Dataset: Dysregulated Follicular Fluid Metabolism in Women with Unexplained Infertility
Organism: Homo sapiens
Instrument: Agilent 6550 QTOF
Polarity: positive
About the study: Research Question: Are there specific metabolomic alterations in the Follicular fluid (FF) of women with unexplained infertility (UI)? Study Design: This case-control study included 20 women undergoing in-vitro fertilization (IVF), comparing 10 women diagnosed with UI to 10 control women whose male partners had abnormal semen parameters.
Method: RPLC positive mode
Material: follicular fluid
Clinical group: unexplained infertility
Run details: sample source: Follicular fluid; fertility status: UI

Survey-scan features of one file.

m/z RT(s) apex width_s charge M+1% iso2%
749.4086 607 9.9e3 26 - - -
917.4662 607 9.2e3 29 - - -
777.4146 607 9.2e3 17 - - -
645.3710 607 9.0e3 15 - - -
620.3298 607 9.0e3 65 - - -
415.3483 607 8.5e3 24 - - -
646.3869 607 8.1e3 24 - - -
699.3564 607 8.1e3 15 - - -
611.3302 607 7.4e3 17 - - -
763.4035 607 7.4e3 24 - - -
690.3684 607 7.2e3 17 - - -
421.3597 607 7.0e3 21 - - -
477.3765 607 6.9e3 50 - - -
705.3886 607 6.8e3 40 - - -
691.3732 607 6.6e3 14 - - -
706.3924 607 6.2e3 42 - - -
579.3061 607 6.1e3 14 - - -
673.3657 607 5.8e3 15 - - -
584.2544 607 5.6e3 18 - - -
707.3890 607 5.4e3 47 - - -
552.3940 609 2.2e4 24 1 45 -
964.5505 609 2.1e4 26 1 53 -
735.3845 609 1.7e4 27 - - -
398.4291 609 1.6e4 18 - - -
414.3337 609 1.3e4 21 - - -
391.3500 609 1.1e4 40 - - -
163.1451 609 7.5e3 15 - - -
441.2910 609 7.4e3 12 - - -
475.3650 609 7.2e3 25 - - -
543.3874 609 7.1e3 15 - - -
463.3608 609 7.0e3 29 - - -
704.3863 609 5.9e3 39 - - -
566.3158 609 4.8e3 28 - - -
919.4757 612 1.8e4 18 - - -
868.5123 612 1.5e4 30 1 53 -
819.4787 612 1.5e4 28 1 55 -
419.3059 612 1.2e4 18 - - -
718.4120 612 1.1e4 26 - - -
523.4284 612 9.6e3 27 - - -
591.3616 612 9.3e3 15 - - -
403.3503 612 8.1e3 34 - - -
817.4539 612 7.8e3 16 - - -
464.3665 612 7.3e3 18 - - -
612.3417 612 6.7e3 25 - - -
368.2284 612 6.6e3 15 - - -
547.4209 612 6.0e3 19 - - -
447.3732 612 5.5e3 19 - - -
578.4090 612 5.2e3 12 - - -
461.3533 612 4.4e3 16 - - -
505.4148 615 2.1e4 22 1 33 -
870.5231 615 1.7e4 25 1 54 33
746.4460 615 1.4e4 25 - - -
615.4488 615 1.4e4 32 1 42 -
692.3854 615 1.1e4 25 1 55 -
545.3991 615 9.9e3 32 - - -
859.4492 615 9.2e3 21 - - -
277.2109 615 6.3e3 16 - - -
582.4546 615 6.0e3 12 - - -
904.5138 615 5.9e3 19 - - -
806.4477 615 5.3e3 44 - - -
633.4429 615 5.2e3 17 - - -
849.4721 615 5.2e3 13 - - -
818.4718 619 1.8e4 25 - - -
595.4830 619 1.7e4 45 1 52 -
366.3670 619 1.7e4 19 - - -
487.3910 619 1.6e4 19 - - -
640.5405 619 1.6e4 19 - - -
835.4370 619 1.4e4 17 - - -
593.4655 619 1.3e4 44 1 46 -
417.3647 619 1.1e4 25 - - -
555.4167 619 1.1e4 36 1 52 -
571.4149 619 9.0e3 29 1 52 -
589.4293 619 8.6e3 25 - - -
297.2368 619 8.0e3 16 - - -
554.4125 619 7.5e3 16 - - -
269.2216 619 7.4e3 17 - - -
661.3643 619 7.0e3 17 - - -
485.3746 619 6.5e3 13 - - -
613.4243 619 6.0e3 22 - - -
640.4498 619 5.5e3 13 - - -
624.4470 619 5.0e3 20 - - -
579.4876 622 2.5e4 23 1 33 -
846.5016 622 2.2e4 26 - - -
642.5570 622 2.1e4 20 1 42 -
573.4370 622 1.6e4 30 1 42 -
564.4289 622 1.5e4 35 1 46 -
735.4355 622 1.4e4 17 - - -
263.2325 622 1.4e4 22 - - -
968.5653 622 1.3e4 32 1 55 109
591.4502 622 1.2e4 36 - - -
551.3289 622 1.1e4 81 - - -
538.4144 622 9.5e3 29 - - -
551.4580 622 8.2e3 20 - - -
597.4994 622 8.1e3 17 - - -
299.2531 622 7.9e3 14 - - -
635.4505 622 7.7e3 20 - - -
245.2221 622 7.3e3 20 - - -
567.4532 622 6.2e3 20 - - -
253.2482 622 6.2e3 14 - - -
786.4909 622 6.1e3 17 - - -
165.0867 622 6.1e3 45 - - -
641.4550 622 5.8e3 20 - - -
660.3580 622 5.8e3 13 - - -
627.3977 625 2.5e4 20 1 40 -
533.4478 625 2.4e4 20 1 36 -
694.3964 625 1.5e4 20 - - -
662.3703 625 1.3e4 31 2 50 -
369.3454 625 1.3e4 31 - - -
597.4363 625 1.3e4 23 1 50 -
385.3406 625 8.9e3 17 - - -
566.4489 625 8.2e3 39 - - -
387.3585 625 7.2e3 13 - - -
711.3937 625 6.2e3 26 - - -
365.2419 625 6.1e3 28 - - -
473.3405 625 5.6e3 28 - - -
848.5048 625 5.6e3 24 - - -
515.4365 625 5.4e3 13 - - -
369.2758 625 5.0e3 39 - - -
667.4646 625 4.8e3 16 - - -
918.5243 629 2.5e4 24 1 65 35
946.5535 629 2.4e4 24 - - -
599.4531 629 1.5e4 24 1 47 -
835.4846 629 1.3e4 21 - - -
718.3963 629 1.2e4 17 2 59 -
468.3799 629 1.1e4 18 - - -
647.5016 629 1.1e4 28 1 46 -
664.3651 629 1.1e4 21 2 53 -
712.8921 629 9.9e3 18 - - -
459.3767 629 7.9e3 16 - - -
886.5413 629 7.3e3 18 - - -
948.5550 629 6.7e3 21 - - -
423.3212 629 6.4e3 58 - - -
627.4685 629 6.1e3 29 - - -
585.4224 629 5.5e3 18 - - -
694.4966 629 5.1e3 17 - - -
607.4425 629 4.9e3 18 - - -
923.5317 632 2.3e4 17 1 58 27
609.4613 632 1.1e4 25 - - -
556.5173 632 1.0e4 21 - - -
590.4456 632 1.0e4 25 - - -
739.4411 632 9.8e3 14 - - -
625.4509 632 9.5e3 28 - - -
381.2358 632 8.9e3 30 - - -
601.4649 632 8.7e3 17 - - -
539.4239 632 7.2e3 33 - - -
543.4614 632 6.8e3 17 - - -
517.4534 632 6.4e3 18 - - -
636.4919 632 6.2e3 21 - - -
669.4815 632 5.4e3 14 - - -
670.4659 632 5.0e3 14 - - -
733.4127 632 4.6e3 28 - - -
541.4397 635 2.0e4 18 1 37 -
430.3716 635 1.9e4 25 - - -
762.4213 635 1.5e4 18 2 71 -
862.6117 635 1.3e4 21 - - -
520.5005 635 1.3e4 21 - - -
752.5755 635 1.2e4 14 1 46 -
935.5365 635 1.1e4 18 - - -
834.4815 635 1.0e4 24 - - -
670.3729 635 1.0e4 17 2 79 -
714.8934 635 9.3e3 18 2 73 -
776.4333 635 8.1e3 22 1 71 -
844.6011 635 7.6e3 17 - - -
608.4596 635 6.7e3 25 - - -
986.5898 635 6.5e3 14 - - -
849.4876 635 4.5e3 14 - - -
545.4835 635 4.1e3 14 - - -
431.3804 639 2.1e4 21 - - -
592.4593 639 1.9e4 22 - - -
720.4003 639 1.8e4 15 2 70 -
697.5136 639 1.5e4 22 1 59 -
764.4243 639 1.5e4 19 2 83 -
568.4193 639 1.2e4 19 - - -
812.9436 639 1.1e4 19 1 51 87
934.5340 639 1.1e4 22 - - -
818.4485 639 1.0e4 15 2 68 -
796.6029 639 1.0e4 18 - - -
768.4213 639 9.7e3 18 2 89 -
962.5668 639 9.0e3 25 - - -
840.6281 639 7.8e3 15 - - -
748.4402 639 7.5e3 29 - - -
716.4019 639 6.7e3 15 - - -
586.4280 639 6.3e3 14 - - -
711.8844 639 5.7e3 15 - - -
713.8884 639 4.6e3 22 - - -
888.5468 639 4.4e3 14 - - -
808.4437 639 3.9e3 25 - - -
928.5495 643 1.7e4 15 - - -
770.4242 643 1.5e4 15 2 81 -
814.4494 643 1.4e4 15 2 69 -
831.5041 643 1.1e4 15 1 61 -
571.3187 643 1.0e4 19 2 59 -
862.9693 643 9.1e3 15 2 94 -
584.5487 643 8.4e3 19 - - -
784.4385 643 7.4e3 15 - - -
766.4277 643 6.8e3 15 - - -
876.4847 643 6.8e3 15 2 78 -
679.5014 643 6.7e3 25 - - -
583.3177 643 6.5e3 15 - - -
826.9587 643 6.3e3 15 - - -
773.4205 643 5.7e3 15 - - -
761.9107 643 5.1e3 25 - - -
779.4434 643 4.7e3 15 - - -
832.9561 643 4.7e3 15 - - -
817.4427 643 3.9e3 15 - - -
788.5140 643 3.4e3 15 - - -
611.4758 646 2.0e4 19 1 43 -
537.5269 646 1.5e4 18 1 48 -
820.4497 646 1.2e4 15 2 92 -
864.4757 646 9.8e3 15 2 89 -
719.5583 646 8.3e3 30 - - -
870.4758 646 8.2e3 14 2 91 -
772.4275 646 7.5e3 15 - - -
715.5611 646 6.0e3 19 - - -
834.9627 646 5.9e3 11 - - -
868.9686 646 5.9e3 15 2 100 -
816.4519 646 5.9e3 14 - - -
595.3175 646 5.8e3 15 - - -
828.9612 646 5.8e3 18 - - -
584.3242 646 5.7e3 15 - - -
878.4939 646 5.5e3 14 2 77 -
798.5532 646 5.1e3 19 - - -
599.4935 646 4.5e3 14 - - -
915.5007 646 4.3e3 14 - - -
772.5360 646 4.3e3 15 - - -
685.5525 646 4.0e3 14 - - -
882.9817 646 4.0e3 11 - - -
927.0086 646 3.8e3 14 - - -
575.4939 646 3.8e3 19 - - -
722.5175 650 2.5e4 14 - - -
764.5126 650 2.3e4 18 1 47 -
694.4861 650 2.1e4 11 1 54 -
740.5136 650 1.7e4 18 1 58 -
774.5476 650 1.6e4 22 1 52 -
754.5274 650 1.1e4 15 - - -
700.5218 650 1.0e4 26 - - -
716.5142 650 9.2e3 18 - - -
543.4520 650 7.5e3 15 1 52 -
920.5035 650 6.2e3 14 2 78 -
872.4802 650 4.4e3 11 - - -
964.5292 650 3.8e3 15 - - -
803.5913 650 3.6e3 15 - - -
872.9711 650 3.6e3 15 - - -
976.5372 650 3.5e3 11 - - -
583.4993 650 3.2e3 15 - - -
732.5440 654 2.4e4 23 1 45 -
804.5419 654 1.9e4 23 1 50 -
594.5733 654 1.5e4 18 1 37 -
717.5769 654 1.0e4 23 - - -
565.5579 654 6.6e3 11 - - -
665.5189 654 5.7e3 19 - - -
828.5395 654 4.6e3 28 1 53 -
707.5298 654 4.4e3 22 - - -
854.5567 654 3.3e3 14 - - -
922.9992 654 2.9e3 11 - - -
830.5576 657 1.6e4 23 1 51 -
744.5480 657 1.5e4 15 1 44 -
776.5589 657 8.3e3 33 1 48 -
805.6077 657 5.0e3 19 - - -
313.2680 657 2.1e3 15 - - -
596.5885 662 1.6e4 19 1 41 8
551.4947 662 2.9e3 15 - - -
779.5687 662 2.3e3 16 - - -
299.2318 662 1.9e3 16 - - -
832.5727 665 1.1e4 60 - - -
622.6046 665 2.6e3 19 1 45 -
597.4970 665 1.1e3 16 - - -
790.5628 669 5.6e3 37 1 56 -
579.5256 669 2.7e3 17 1 40 -
552.4233 669 7.2e2 17 - - -
624.6193 673 2.1e3 19 1 44 -
647.4496 673 1.6e3 14 1 48 -
341.2989 673 5.6e2 20 - - -
411.3402 673 4.8e2 19 - - -
742.5641 676 1.8e4 52 1 43 -
792.5790 676 1.8e4 49 1 46 -
816.5791 676 1.5e3 29 - - -
819.5992 679 3.6e3 59 - - -
607.5564 679 8.5e2 21 1 56 -
439.3709 679 8.4e2 33 - - -
522.5904 679 7.4e2 14 - - -
550.6200 683 9.5e2 12 - - -
467.4020 683 8.2e2 29 - - -
373.2409 683 4.3e2 35 - - -
818.5949 687 7.4e3 49 - - -
383.3208 687 5.0e2 13 - - -
744.5794 691 2.3e4 49 1 41 -
627.5261 691 6.5e3 43 1 52 26
887.5525 691 1.7e3 38 1 60 -
817.5802 691 9.9e2 40 - - -
770.5940 694 2.3e4 47 1 44 -
783.6230 694 1.2e4 25 - - -
751.7547 694 2.3e3 15 1 46 -
828.6012 694 1.3e3 19 - - -
820.6103 699 1.8e4 35 1 47 -
720.5799 699 1.1e4 33 1 46 10
718.5662 699 5.9e3 37 - - -
846.6258 699 4.2e3 33 1 63 -
779.7824 699 2.1e3 15 1 54 -
860.6031 699 1.1e3 37 1 67 -
857.5753 699 1.0e3 33 - - -
651.5292 699 7.1e2 19 - - -
495.4333 699 5.9e2 20 - - -
772.6105 702 2.4e4 29 - - -
872.6411 702 3.1e3 35 1 62 -
864.6361 702 2.6e3 33 1 54 -
740.6659 702 1.7e3 15 - - -
862.6204 702 1.7e3 29 1 57 -
536.4294 702 1.7e3 20 - - -
753.5723 702 1.4e3 37 - - -
858.5869 702 1.1e3 44 - - -
848.6417 706 1.7e4 33 1 57 -
364.0505 706 6.6e3 35 1 23 -
820.7235 706 3.5e3 20 1 59 -
844.7222 706 2.2e3 114 - - -
768.6961 706 2.2e3 17 1 45 -
794.7126 706 2.1e3 17 1 48 -
645.5516 706 1.9e3 16 - - -
912.8599 706 1.3e3 14 - - -
894.8444 706 1.2e3 20 - - -
690.6087 710 1.2e4 18 1 54 27
896.7583 710 1.1e4 18 1 61 -
874.6570 710 9.4e3 37 1 59 -
846.7427 710 9.3e3 20 1 59 -
367.3299 710 8.8e3 20 1 26 -
807.6210 710 8.1e3 96 - - -
695.5641 710 7.5e3 18 1 56 23
822.7429 710 5.2e3 20 1 61 -
714.6085 710 4.0e3 18 1 61 -
870.7419 710 3.9e3 20 1 64 -
742.6394 710 3.9e3 24 1 69 31
673.5812 710 3.7e3 18 1 49 -
920.7591 710 3.7e3 18 1 93 -
647.5670 710 3.1e3 17 1 46 -
704.6218 710 3.0e3 17 1 61 -
243.2066 710 2.8e3 24 - - -
836.7571 710 2.8e3 17 1 52 -
549.4800 710 2.3e3 18 - - -
716.6223 710 2.0e3 20 - - -
867.7286 710 2.0e3 17 - - -
818.6408 710 1.9e3 14 - - -
868.7304 710 1.9e3 17 - - -
797.7300 710 1.7e3 14 - - -
856.6298 710 1.6e3 44 1 74 -
523.4643 710 1.4e3 22 - - -
899.6581 710 9.4e2 20 - - -
577.5108 713 2.0e4 17 1 39 13
924.7892 713 1.9e4 17 1 59 -
718.6399 713 1.8e4 21 1 50 20
888.7894 713 1.3e4 17 1 49 -
666.6092 713 1.2e4 21 1 52 14
881.7393 713 1.2e4 13 1 59 -
601.5102 713 1.2e4 17 1 40 -
950.8041 713 1.1e4 17 1 58 -
922.7742 713 1.1e4 21 1 59 -
575.4949 713 1.0e4 18 1 39 -
857.7452 713 8.5e3 17 1 54 -
833.6401 713 8.3e3 93 - - -
855.7263 713 6.6e3 18 - - -
671.5652 713 6.5e3 21 1 51 -
948.7883 713 5.0e3 21 1 69 -
886.7751 713 5.0e3 21 1 56 -
551.4951 713 4.9e3 21 1 38 -
824.7567 713 4.7e3 21 1 54 -
908.7436 713 4.4e3 24 1 71 -
862.7745 713 4.2e3 17 1 52 -
649.5821 713 3.5e3 21 1 42 -
912.7894 713 3.5e3 17 1 58 -
781.6087 713 3.5e3 52 - - -
161.1296 713 3.2e3 21 - - -
860.7621 713 3.2e3 21 - - -
599.4945 713 2.9e3 21 1 44 -
105.0679 713 2.5e3 24 - - -
866.6543 713 2.5e3 35 - - -
974.8043 713 2.4e3 17 1 85 -
838.7726 713 2.4e3 17 1 56 -
946.7724 713 2.3e3 14 - - -
863.6798 713 2.3e3 18 1 79 -
147.1143 713 2.3e3 21 - - -
175.1446 713 2.2e3 18 - - -
842.6502 713 2.2e3 55 1 61 -
910.7701 713 2.1e3 24 - - -
135.1140 713 1.9e3 14 - - -
215.1754 713 1.8e3 20 - - -
680.6238 713 1.7e3 20 - - -
257.2223 713 1.6e3 18 - - -
305.2422 713 1.5e3 14 - - -
287.2684 713 1.4e3 14 - - -
149.1298 713 1.3e3 22 - - -
892.6681 713 1.0e3 29 - - -
630.6084 713 8.8e2 17 - - -
952.8196 716 1.3e4 20 1 62 -
603.5259 716 1.2e4 20 1 47 -
890.8042 716 1.1e4 20 1 52 -
954.8341 716 1.0e4 16 1 59 -
694.6398 716 8.3e3 20 1 54 14
916.8185 716 5.4e3 20 1 63 -
914.8038 716 4.5e3 20 1 55 -
907.7551 716 4.4e3 13 - - -
976.8198 716 4.0e3 20 1 66 -
